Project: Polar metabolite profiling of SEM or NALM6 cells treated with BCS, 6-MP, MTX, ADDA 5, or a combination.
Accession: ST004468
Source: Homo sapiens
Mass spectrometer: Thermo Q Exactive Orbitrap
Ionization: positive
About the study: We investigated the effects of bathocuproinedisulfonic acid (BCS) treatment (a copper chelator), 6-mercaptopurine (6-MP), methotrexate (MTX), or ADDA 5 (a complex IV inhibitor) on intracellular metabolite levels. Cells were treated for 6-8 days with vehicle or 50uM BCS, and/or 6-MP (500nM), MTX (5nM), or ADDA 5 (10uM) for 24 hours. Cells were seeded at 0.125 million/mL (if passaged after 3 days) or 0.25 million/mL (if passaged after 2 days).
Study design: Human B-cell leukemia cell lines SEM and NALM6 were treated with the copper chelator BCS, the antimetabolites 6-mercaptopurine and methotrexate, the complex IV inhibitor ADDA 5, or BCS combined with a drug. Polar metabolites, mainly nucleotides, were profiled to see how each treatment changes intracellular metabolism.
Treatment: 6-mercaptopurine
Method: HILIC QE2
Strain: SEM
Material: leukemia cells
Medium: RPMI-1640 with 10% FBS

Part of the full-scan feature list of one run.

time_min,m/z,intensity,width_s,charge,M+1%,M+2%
7.89,190.035,2.6e6,41,1,7,-
7.89,318.079,1.8e6,18,1,12,-
7.92,274.103,1.1e7,21,1,11,2
7.92,230.027,7.1e6,32,1,6,2
7.92,230.113,3.1e6,19,1,9,-
7.92,359.108,1.2e6,24,-,-,-
7.96,229.082,5.4e6,18,1,10,-
7.96,248.076,2.3e6,41,-,-,-
7.99,362.085,1.6e6,13,1,15,-
8.04,168.077,1.5e6,16,-,-,-
8.06,249.108,1.2e7,12,1,9,1
8.06,232.081,3.7e6,44,1,11,-
8.06,525.146,1.8e6,10,1,26,-
8.06,169.018,1.6e6,21,-,-,-
8.09,329.061,8.2e6,10,1,13,3
8.09,261.108,4.0e6,12,1,11,-
8.09,351.043,3.2e6,10,1,13,8
8.09,173.056,1.8e6,84,-,-,-
8.09,162.076,1.7e6,38,1,9,-
8.09,234.097,1.3e6,37,-,-,-
8.11,245.076,1.6e6,23,1,12,-
8.14,256.045,2.2e6,13,1,11,-
8.16,166.053,1.2e7,13,1,6,-
8.16,149.027,1.7e6,13,-,-,-
8.16,172.060,1.6e6,25,1,9,-
8.19,172.067,1.9e6,13,-,-,-
8.21,214.071,1.6e6,29,-,-,-
8.23,203.066,9.4e7,13,1,8,1
8.23,185.056,5.8e7,13,1,7,1
8.23,167.045,3.1e7,13,1,9,1
8.23,137.035,2.6e7,13,1,6,-
8.23,225.048,3.6e6,10,1,8,-
8.23,121.040,2.7e6,13,1,8,9
8.23,139.050,2.5e6,15,1,10,-
8.23,271.092,1.3e6,19,-,-,-
8.26,155.045,7.0e6,16,1,6,-
8.26,187.071,4.9e6,12,1,8,-
8.26,123.055,1.5e6,15,-,-,-
8.31,178.071,6.9e6,12,1,7,-
8.31,235.092,6.2e6,13,1,10,-
8.33,247.057,5.9e6,10,1,8,-
8.33,269.039,1.5e6,12,-,-,-
8.36,217.082,1.1e7,10,1,8,-
8.36,323.012,7.4e6,12,1,7,9
8.36,319.005,4.8e6,13,1,11,10
8.36,236.076,1.4e6,29,-,-,-
8.38,192.050,6.0e7,23,1,7,1
8.45,359.071,2.0e6,13,1,14,-
8.50,202.035,2.1e7,10,1,7,1
8.53,257.077,6.4e6,18,1,11,-
8.53,277.103,1.3e6,28,1,13,-
8.55,319.077,3.3e6,12,1,13,-
8.57,304.066,6.4e6,10,1,12,-
8.57,294.081,3.6e6,29,1,13,-
8.57,263.087,2.8e6,13,1,10,-
8.57,276.071,2.5e6,48,-,-,-
8.57,214.032,1.8e6,15,-,-,-
8.57,264.071,1.5e6,16,-,-,-
8.60,165.088,1.5e7,40,1,5,-
8.60,219.097,1.4e7,15,1,8,-
8.60,232.043,3.7e6,13,1,6,-
8.60,201.087,3.4e6,16,1,11,-
8.60,322.076,3.1e6,28,-,-,-
8.60,238.092,2.8e6,15,1,7,-
8.60,148.060,2.7e6,18,1,7,-
8.60,166.071,1.9e6,23,-,-,-
8.60,220.081,1.4e6,25,-,-,-
8.60,208.082,1.4e6,23,-,-,-
8.62,171.113,1.3e6,82,-,-,-
8.62,150.076,1.2e6,19,-,-,-
8.65,293.097,3.9e6,32,1,12,-
8.65,194.066,3.2e6,16,1,7,-
8.65,147.029,2.3e6,13,-,-,-
8.65,266.087,1.5e6,26,1,13,-
8.65,206.066,1.2e6,10,-,-,-
8.67,212.095,1.4e7,28,1,8,6
8.67,174.040,8.6e6,18,1,6,-
8.67,713.066,3.5e6,9,1,8,74
8.67,711.068,2.9e6,9,-,-,-
8.67,338.050,2.6e6,9,-,-,-
8.67,340.047,1.9e6,9,-,-,-
8.67,717.060,1.7e6,9,-,-,-
8.67,709.072,1.5e6,10,-,-,-
8.67,446.053,1.4e6,9,-,-,-
8.67,444.056,1.3e6,9,-,-,-
8.70,203.066,9.4e7,10,1,8,1
8.70,185.056,3.1e7,12,1,8,-
8.70,120.066,2.9e7,10,1,4,-
8.70,167.045,1.1e7,12,1,7,-
8.70,132.076,1.8e6,6,-,-,-
8.70,143.045,1.2e6,12,-,-,-
8.72,233.077,2.0e7,12,1,9,1
8.72,125.076,1.1e7,10,-,-,-
8.72,215.066,8.1e6,12,1,9,-
8.72,225.048,4.2e6,12,1,8,4
8.72,74.060,2.8e6,10,-,-,-
8.72,107.065,2.4e6,10,-,-,-
8.72,78.067,1.8e6,10,-,-,-
8.75,132.066,1.3e8,15,1,0,1
8.75,133.069,8.0e6,15,1,12,-
8.75,86.060,5.1e6,15,1,6,-
8.75,197.056,2.0e6,12,-,-,-
8.75,114.055,1.2e6,18,-,-,-
8.79,149.023,1.8e6,672,-,-,-
8.82,441.162,2.7e7,12,1,20,3
8.84,132.076,7.6e6,15,1,6,-
8.84,171.149,2.9e6,777,-,-,-
8.84,184.073,1.4e6,22,1,7,-
8.84,296.097,1.3e6,21,-,-,-
8.84,280.092,1.2e6,13,-,-,-
8.87,258.110,1.5e8,13,1,9,1
8.87,156.077,7.9e6,24,1,7,-
8.89,118.079,2.9e6,22,-,-,-
8.94,94.062,3.4e6,13,-,-,-
8.94,90.055,2.0e6,13,-,-,-
9.01,345.056,8.4e6,16,1,14,-
9.01,430.108,3.8e6,12,1,19,3
9.01,367.038,3.0e6,12,1,13,-
9.01,323.094,2.0e6,13,-,-,-
9.04,170.058,1.6e7,9,1,5,-
9.04,268.102,2.5e6,35,1,8,-
9.06,348.070,2.1e6,13,1,11,-
9.09,101.071,1.8e6,6,-,-,-
9.11,84.044,6.8e6,6,-,-,-
9.11,146.092,2.5e6,13,-,-,-
9.14,104.107,1.1e7,21,1,5,-
9.14,249.108,7.2e6,40,1,11,-
9.16,664.115,1.4e7,12,1,24,6
9.21,147.071,2.2e6,6,-,-,-
9.21,130.044,2.1e6,15,-,-,-
9.21,201.051,1.4e6,15,-,-,-
9.24,126.022,8.5e6,12,-,-,-
9.24,147.081,2.3e6,13,-,-,-
9.26,130.050,4.1e8,16,1,0,1
9.26,101.071,9.1e6,15,-,-,-
9.26,171.076,8.4e6,10,1,8,-
9.26,232.081,2.3e6,26,1,8,-
9.26,219.061,1.3e6,15,-,-,-
9.28,147.076,3.7e8,16,1,6,1
9.28,84.044,2.7e7,6,1,5,-
9.28,131.053,2.5e7,16,1,3,18
9.28,148.073,2.9e6,15,-,-,-
9.36,233.077,8.4e6,18,1,10,-
9.36,129.018,1.3e6,16,1,10,-
9.38,141.018,1.8e6,19,1,9,-
9.38,360.060,1.4e6,22,-,-,-
9.43,133.061,7.1e7,12,1,5,1
9.43,87.055,7.7e6,10,1,3,-
9.43,177.039,5.8e6,19,-,-,-
9.43,116.034,3.5e6,12,1,6,-
9.43,215.066,1.7e6,16,-,-,-
9.43,227.066,1.4e6,12,1,11,-
9.45,263.087,6.1e7,10,1,10,2
9.45,245.077,8.5e6,12,1,9,-
9.45,361.056,5.2e6,22,1,15,-
9.45,88.039,1.4e6,10,-,-,-
9.45,194.066,1.3e6,16,-,-,-
9.45,291.082,1.2e6,12,-,-,-
9.48,333.086,2.3e7,18,1,11,4
9.48,191.066,7.6e6,12,1,5,-
9.48,106.050,5.4e6,10,1,4,-
9.48,383.038,3.8e6,15,1,14,-
9.48,336.090,3.2e6,19,1,9,6
9.48,322.076,2.3e6,16,1,15,-
9.48,210.061,1.9e6,12,-,-,-
9.48,166.071,1.7e6,15,1,7,-
9.48,188.055,1.2e6,13,-,-,-
9.48,303.082,1.2e6,13,1,15,-
9.48,339.103,1.2e6,15,-,-,-
9.50,294.081,8.2e6,9,1,10,2
9.50,250.092,5.6e6,10,1,11,-
9.50,347.072,5.3e6,12,1,14,4
9.50,329.061,4.7e6,10,1,13,-
9.50,257.077,4.4e6,10,1,10,-
9.50,321.092,2.4e6,16,1,14,-
9.50,276.071,2.3e6,15,1,12,-
9.50,224.076,2.0e6,10,1,8,-
9.50,104.071,1.8e6,13,-,-,-
9.50,239.066,1.3e6,10,-,-,-
9.50,231.061,1.2e6,9,-,-,-
9.50,185.056,1.2e6,15,-,-,-
9.53,290.098,1.4e6,12,-,-,-
9.55,391.097,1.3e6,13,1,23,-
9.58,118.086,3.1e6,70,-,-,-
9.58,252.107,1.5e6,10,-,-,-
9.60,148.053,1.2e6,13,-,-,-
9.62,125.000,1.2e6,4,-,-,-
9.65,148.060,2.6e8,15,1,6,1
9.65,84.044,2.4e7,12,1,4,-
9.65,102.055,2.0e7,15,1,4,-
9.65,154.074,4.0e6,15,-,-,-
9.65,136.064,1.3e6,13,-,-,-
9.67,185.071,1.8e6,6,-,-,-
9.70,162.076,1.6e7,25,1,7,1
9.70,180.087,4.8e6,23,1,8,-
9.70,125.000,4.7e6,6,-,-,-
9.70,144.066,2.6e6,23,1,8,-
9.72,98.984,1.3e6,7,-,-,-
9.75,184.073,6.2e8,23,1,6,1
9.75,399.144,5.7e6,18,1,18,4
